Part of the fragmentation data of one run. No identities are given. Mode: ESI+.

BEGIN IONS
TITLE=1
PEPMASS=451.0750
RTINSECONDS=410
229.049 999
207.067 760
149.024 359
230.051 87
171.002 84
171.010 77
150.026 42
END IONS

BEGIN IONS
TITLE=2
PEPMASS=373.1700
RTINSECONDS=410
291.159 999
292.180 970
329.211 820
315.109 746
282.140 701
258.134 611
312.094 567
211.012 552
292.221 552
117.071 537
END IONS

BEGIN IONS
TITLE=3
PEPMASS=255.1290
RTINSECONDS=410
227.166 999
109.101 932
238.163 625
111.083 534
95.084 491
125.100 419
240.171 413
93.073 402
241.202 402
137.096 374
END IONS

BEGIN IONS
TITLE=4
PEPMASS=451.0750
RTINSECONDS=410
229.047 999
207.066 775
149.026 673
171.005 135
230.055 93
171.015 70
150.028 60
388.286 50
END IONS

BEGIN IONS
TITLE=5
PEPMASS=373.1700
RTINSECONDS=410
333.183 999
373.165 441
330.209 397
246.118 360
137.060 345
337.200 331
209.015 316
292.227 316
356.243 301
291.025 286
END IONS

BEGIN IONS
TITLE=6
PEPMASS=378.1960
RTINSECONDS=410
361.166 999
83.090 954
295.947 788
169.052 775
168.070 724
297.091 686
317.219 610
238.217 597
170.106 585
105.076 572
END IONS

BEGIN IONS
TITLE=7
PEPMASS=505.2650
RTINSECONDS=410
265.108 999
207.068 598
149.021 306
265.126 231
149.028 183
207.080 158
227.137 50
339.032 50
297.164 42
END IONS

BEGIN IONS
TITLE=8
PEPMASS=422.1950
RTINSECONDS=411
382.127 999
167.117 768
381.168 740
366.261 583
257.232 555
298.835 481
382.158 407
109.108 398
377.185 398
207.063 379
END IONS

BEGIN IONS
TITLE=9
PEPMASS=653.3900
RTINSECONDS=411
579.297 999
323.143 983
339.169 905
302.118 718
591.262 687
533.154 655
351.202 624
293.084 593
384.137 531
556.118 531
END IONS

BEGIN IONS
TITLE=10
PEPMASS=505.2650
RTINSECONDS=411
207.065 999
265.112 677
149.029 274
265.125 273
149.022 258
207.085 160
471.282 159
265.097 114
387.242 89
292.150 80
END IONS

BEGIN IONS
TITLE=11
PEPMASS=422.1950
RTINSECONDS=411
115.057 999
203.187 700
257.241 686
123.123 656
318.256 503
95.084 467
287.074 394
163.158 357
144.098 350
109.098 336
END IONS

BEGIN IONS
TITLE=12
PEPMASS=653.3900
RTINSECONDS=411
548.366 999
490.384 953
267.186 931
596.180 931
635.257 886
375.203 817
372.663 704
538.230 704
468.210 681
315.101 659
END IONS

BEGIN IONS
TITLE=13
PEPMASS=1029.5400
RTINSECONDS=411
423.362 999
424.367 165
581.379 145
527.371 129
405.351 126
599.399 83
582.392 65
581.404 59
309.119 52
883.456 45
END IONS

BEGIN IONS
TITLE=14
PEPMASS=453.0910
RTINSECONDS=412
207.067 999
229.046 886
265.111 683
149.029 507
149.020 242
265.100 210
230.052 166
266.106 128
171.008 114
208.069 107
END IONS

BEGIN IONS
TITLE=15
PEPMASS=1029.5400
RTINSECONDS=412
423.364 999
424.369 153
581.385 131
405.356 111
527.379 109
599.401 98
309.135 58
339.097 55
582.394 50
883.474 50
END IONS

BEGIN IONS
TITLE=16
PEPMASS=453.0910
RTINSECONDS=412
207.065 999
229.047 851
265.109 608
149.025 509
266.109 122
171.008 121
208.069 102
230.052 100
END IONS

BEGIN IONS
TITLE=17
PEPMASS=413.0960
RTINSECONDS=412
297.039 999
149.023 631
189.055 456
355.081 300
207.065 142
298.043 124
356.086 44
END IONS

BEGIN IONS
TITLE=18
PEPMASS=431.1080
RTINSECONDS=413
149.023 999
207.065 945
297.039 320
265.107 247
355.081 174
189.056 164
208.070 69
150.028 59
END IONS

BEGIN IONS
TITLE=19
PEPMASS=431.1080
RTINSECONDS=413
149.023 999
207.065 802
297.039 324
265.107 191
355.081 170
189.055 147
208.070 76
150.028 47
END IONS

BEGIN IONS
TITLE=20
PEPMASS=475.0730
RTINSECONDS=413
417.056 999
229.046 779
417.069 451
265.106 332
269.037 289
418.052 242
251.035 224
171.005 159
229.059 143
418.069 110
END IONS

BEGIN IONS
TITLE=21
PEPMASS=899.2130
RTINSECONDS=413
899.208 999
469.084 124
470.102 13
841.162 9
881.199 8
411.042 7
828.176 7
815.511 5
END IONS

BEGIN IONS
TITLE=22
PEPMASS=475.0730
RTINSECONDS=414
417.055 999
229.046 534
229.057 396
417.078 341
265.110 324
171.005 270
207.073 257
269.038 251
269.047 217
418.076 207
END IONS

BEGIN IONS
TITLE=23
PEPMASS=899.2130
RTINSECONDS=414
899.208 999
469.092 115
469.074 57
470.097 24
352.997 19
880.761 10
881.210 8
353.013 8
412.050 7
632.254 7
END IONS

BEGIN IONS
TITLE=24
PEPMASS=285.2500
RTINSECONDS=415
240.232 999
241.236 114
183.174 49
END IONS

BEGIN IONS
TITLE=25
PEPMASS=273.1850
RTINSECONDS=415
134.116 999
88.079 454
256.280 433
106.087 416
191.147 324
256.262 286
191.138 284
256.205 280
70.065 259
118.118 259
END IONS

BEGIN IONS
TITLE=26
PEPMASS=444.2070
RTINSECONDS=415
325.175 999
426.279 855
237.126 826
180.093 767
212.239 710
318.137 710
366.372 710
87.049 637
149.019 637
99.037 594
END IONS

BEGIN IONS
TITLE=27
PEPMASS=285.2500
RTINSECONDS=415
240.233 999
241.236 239
268.207 56
267.194 55
183.175 44
268.182 42
END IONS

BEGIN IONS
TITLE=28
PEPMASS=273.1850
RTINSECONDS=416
256.265 999
256.208 845
134.114 784
106.084 684
116.104 634
116.111 618
176.166 607
109.100 476
118.125 461
230.116 461
END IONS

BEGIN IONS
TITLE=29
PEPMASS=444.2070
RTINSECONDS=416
326.219 999
403.203 760
270.214 626
107.090 581
291.197 581
419.181 581
109.097 552
421.210 552
340.172 492
362.176 462
END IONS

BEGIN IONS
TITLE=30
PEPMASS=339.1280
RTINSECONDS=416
223.112 999
239.084 985
209.132 732
258.188 679
219.097 586
321.246 572
151.112 546
117.897 493
322.141 472
208.105 439
END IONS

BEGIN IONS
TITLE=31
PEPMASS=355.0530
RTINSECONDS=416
297.041 999
149.024 485
189.052 122
298.039 109
148.093 94
208.077 92
254.872 79
206.100 78
298.052 68
152.063 63
END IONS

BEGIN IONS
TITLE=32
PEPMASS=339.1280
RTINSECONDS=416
138.136 999
257.177 638
100.114 607
125.033 470
223.105 460
199.143 450
261.114 450
298.130 441
321.256 421
298.183 415
END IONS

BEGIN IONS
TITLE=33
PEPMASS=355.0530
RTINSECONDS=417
297.041 999
149.021 459
149.032 261
298.045 165
297.060 135
97.108 91
207.067 90
241.185 88
109.107 67
103.018 65
END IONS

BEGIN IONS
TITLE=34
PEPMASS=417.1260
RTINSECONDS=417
229.047 999
207.077 980
112.119 584
245.039 563
167.111 492
343.237 471
229.158 420
334.870 420
121.030 410
359.083 410
END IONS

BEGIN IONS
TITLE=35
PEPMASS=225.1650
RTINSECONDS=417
143.118 999
100.111 792
83.084 274
210.130 209
77.041 187
105.032 174
125.983 158
61.038 155
184.113 153
60.086 136
END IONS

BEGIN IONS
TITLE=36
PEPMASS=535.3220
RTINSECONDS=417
282.212 999
221.118 921
303.163 874
150.031 812
309.170 812
180.103 765
395.072 734
207.071 671
367.231 656
286.241 609
END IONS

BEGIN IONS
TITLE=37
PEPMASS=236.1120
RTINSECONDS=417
221.120 999
222.131 103
120.089 77
149.044 67
220.114 59
222.121 57
207.111 51
208.113 44
207.101 41
END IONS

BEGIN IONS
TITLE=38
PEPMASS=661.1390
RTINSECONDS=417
237.087 999
237.076 625
193.046 359
149.021 229
319.107 199
425.075 169
592.256 169
538.722 151
523.208 148
580.352 148
END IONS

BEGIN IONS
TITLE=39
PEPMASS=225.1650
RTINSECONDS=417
143.118 999
83.086 458
100.111 298
143.127 229
61.042 155
100.119 98
77.044 85
101.947 59
55.056 48
END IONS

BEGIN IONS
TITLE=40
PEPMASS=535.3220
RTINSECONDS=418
468.969 999
341.208 612
287.132 457
458.319 457
376.172 379
518.278 362
293.976 336
218.120 301
307.161 301
492.136 301
END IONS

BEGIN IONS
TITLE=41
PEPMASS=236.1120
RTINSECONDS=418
221.120 999
222.129 295
208.118 97
220.107 80
113.950 56
207.102 55
121.105 54
92.971 53
191.042 46
206.093 45
END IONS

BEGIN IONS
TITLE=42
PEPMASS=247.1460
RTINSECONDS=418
124.088 999
219.094 442
159.107 382
79.052 357
142.071 348
86.099 340
206.098 340
125.090 331
233.127 331
205.087 319
END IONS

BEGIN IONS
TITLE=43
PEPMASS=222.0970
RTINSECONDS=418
207.105 999
206.098 400
111.017 205
180.082 108
191.073 101
105.067 89
165.076 73
208.086 73
81.069 71
165.067 71
END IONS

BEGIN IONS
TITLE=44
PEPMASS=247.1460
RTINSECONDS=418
124.090 999
133.034 210
69.048 197
212.241 197
119.087 188
124.083 171
177.078 170
117.067 166
116.938 162
147.027 162
END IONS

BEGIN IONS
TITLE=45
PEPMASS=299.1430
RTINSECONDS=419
217.096 999
172.076 689
151.041 476
239.072 453
243.097 263
175.041 131
121.071 129
151.050 126
282.111 124
281.211 113
END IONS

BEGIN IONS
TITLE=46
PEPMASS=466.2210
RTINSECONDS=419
344.304 999
361.136 713
125.099 670
142.116 642
352.147 642
99.044 628
238.055 628
277.089 614
322.178 585
173.100 571
END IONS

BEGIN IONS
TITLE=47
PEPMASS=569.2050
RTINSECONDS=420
345.141 999
247.071 718
529.140 478
247.084 176
346.148 173
537.212 173
133.086 159
437.236 132
345.163 130
511.385 121
END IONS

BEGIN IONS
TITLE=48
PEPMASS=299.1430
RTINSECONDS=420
172.077 999
217.096 514
239.071 416
151.036 257
240.074 234
135.085 198
243.102 185
217.106 151
151.045 135
175.045 87
END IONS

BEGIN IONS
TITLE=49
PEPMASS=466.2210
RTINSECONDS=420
99.047 999
393.216 611
296.177 572
232.109 513
133.089 454
245.105 434
385.204 424
384.242 414
439.116 405
206.166 385
END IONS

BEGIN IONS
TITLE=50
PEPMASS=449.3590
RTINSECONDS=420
225.197 999
326.198 77
226.197 72
205.057 49
268.111 47
195.123 45
END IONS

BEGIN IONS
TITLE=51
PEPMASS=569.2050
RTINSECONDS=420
345.144 999
247.067 343
529.126 250
374.704 236
367.242 214
346.149 208
395.176 199
473.220 180
529.144 143
187.142 136
END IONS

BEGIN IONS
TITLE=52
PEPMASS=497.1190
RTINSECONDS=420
251.095 999
439.093 284
251.085 261
265.111 229
229.048 229
456.045 159
211.123 156
380.078 156
189.071 124
287.149 124
END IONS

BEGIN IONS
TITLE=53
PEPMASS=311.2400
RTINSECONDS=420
166.160 999
194.155 831
100.115 579
149.136 176
167.161 130
149.144 104
121.097 90
294.227 90
242.192 86
212.168 81
END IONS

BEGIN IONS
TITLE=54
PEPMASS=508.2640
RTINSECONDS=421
264.161 999
292.200 159
348.211 155
321.193 104
424.667 100
149.028 79
292.181 79
350.001 76
386.279 74
253.205 72
END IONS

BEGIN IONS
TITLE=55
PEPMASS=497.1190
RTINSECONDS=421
265.109 999
251.090 894
439.097 801
251.100 693
373.860 499
105.068 444
363.368 426
281.121 399
447.077 381
452.180 372
END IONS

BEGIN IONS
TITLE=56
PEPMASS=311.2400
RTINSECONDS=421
194.160 999
166.161 847
149.133 186
100.113 179
236.145 133
195.155 117
294.071 103
110.102 99
95.087 91
107.086 90
END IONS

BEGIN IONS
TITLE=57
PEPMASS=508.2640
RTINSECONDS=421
264.160 999
292.189 623
292.199 339
313.671 194
348.217 185
473.208 184
255.081 181
311.191 161
394.257 154
466.495 147
END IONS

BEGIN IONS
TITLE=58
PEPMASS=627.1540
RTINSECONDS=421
269.084 999
229.047 795
207.067 381
453.125 360
494.947 247
565.314 235
622.225 225
413.118 220
156.102 215
601.236 215
END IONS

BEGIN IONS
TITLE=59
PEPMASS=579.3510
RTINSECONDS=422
534.257 999
562.398 769
172.990 753
409.193 661
349.147 630
371.208 584
146.038 507
275.170 461
324.160 446
257.108 430
END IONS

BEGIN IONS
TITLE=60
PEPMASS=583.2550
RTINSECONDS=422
409.184 999
423.195 312
409.200 267
197.086 211
183.070 154
395.222 135
410.202 110
392.172 102
265.132 89
392.153 89
END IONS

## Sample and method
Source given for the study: cover crops
Preparation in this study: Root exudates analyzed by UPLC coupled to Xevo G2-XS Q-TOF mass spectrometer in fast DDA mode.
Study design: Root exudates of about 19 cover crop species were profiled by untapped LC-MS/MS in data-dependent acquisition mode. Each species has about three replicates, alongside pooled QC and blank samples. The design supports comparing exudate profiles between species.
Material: root exudate
Dataset: CoverCrop RootExudates LCMS/MS DDA
